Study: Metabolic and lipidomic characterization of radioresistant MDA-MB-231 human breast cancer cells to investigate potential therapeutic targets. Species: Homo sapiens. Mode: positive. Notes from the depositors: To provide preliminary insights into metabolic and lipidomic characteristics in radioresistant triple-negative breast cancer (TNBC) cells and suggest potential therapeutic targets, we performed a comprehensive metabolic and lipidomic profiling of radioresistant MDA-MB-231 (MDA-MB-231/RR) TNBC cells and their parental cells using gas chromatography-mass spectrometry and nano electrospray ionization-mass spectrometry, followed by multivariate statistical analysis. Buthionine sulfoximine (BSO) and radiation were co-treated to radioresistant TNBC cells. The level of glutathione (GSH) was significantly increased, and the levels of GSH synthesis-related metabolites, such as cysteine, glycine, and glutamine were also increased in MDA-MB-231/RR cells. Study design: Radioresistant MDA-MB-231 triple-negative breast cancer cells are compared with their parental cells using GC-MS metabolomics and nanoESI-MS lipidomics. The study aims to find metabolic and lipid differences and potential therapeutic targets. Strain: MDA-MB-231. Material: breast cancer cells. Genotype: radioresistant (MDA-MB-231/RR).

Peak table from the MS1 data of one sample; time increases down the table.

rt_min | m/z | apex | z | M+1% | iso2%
0.67 | 684.1 | 2.4e4 | - | - | -
0.67 | 824.7 | 2.3e4 | - | - | -
0.67 | 1034.5 | 2.2e4 | - | - | -
0.67 | 719.8 | 2.1e4 | - | - | -
0.67 | 826.5 | 2.1e4 | - | - | -
0.67 | 625.2 | 3.4e4 | - | - | -
0.67 | 562.7 | 3.2e4 | - | - | -
0.67 | 833.2 | 2.8e4 | - | - | -
0.67 | 986.3 | 2.7e4 | - | - | -
0.67 | 1169.4 | 2.2e4 | - | - | -
0.67 | 827.5 | 2.2e4 | - | - | -
0.67 | 827.3 | 2.1e4 | - | - | -
0.67 | 1020.0 | 2.1e4 | - | - | -
0.67 | 782.6 | 4.1e4 | - | - | -
0.67 | 834.7 | 3.1e4 | - | - | -
0.67 | 810.4 | 2.4e4 | - | - | -
0.67 | 639.3 | 2.3e4 | - | - | -
0.67 | 772.7 | 2.2e4 | 1 | 72 | -
0.67 | 823.6 | 2.2e4 | - | - | -
0.67 | 676.2 | 2.1e4 | - | - | -
0.67 | 830.3 | 2.1e4 | - | - | -
0.67 | 523.2 | 2.0e4 | - | - | -
0.67 | 595.0 | 4.4e4 | - | - | -
0.67 | 820.3 | 4.4e4 | 1 | 68 | -
0.67 | 748.5 | 2.7e4 | - | - | -
0.67 | 776.2 | 2.7e4 | - | - | -
0.67 | 805.6 | 2.6e4 | - | - | -
0.67 | 484.9 | 2.0e4 | - | - | -
0.67 | 703.6 | 3.2e4 | - | - | -
0.67 | 774.3 | 2.8e4 | - | - | -
0.67 | 782.9 | 2.3e4 | - | - | -
0.67 | 616.2 | 2.1e4 | - | - | -
0.68 | 733.5 | 3.4e4 | - | - | -
0.68 | 784.1 | 3.1e4 | - | - | -
0.68 | 671.1 | 2.4e4 | - | - | -
0.68 | 718.1 | 2.1e4 | - | - | -
0.68 | 1038.8 | 2.1e4 | - | - | -
0.68 | 624.9 | 3.8e4 | - | - | -
0.68 | 508.4 | 2.7e4 | - | - | -
0.68 | 794.5 | 2.3e4 | - | - | -
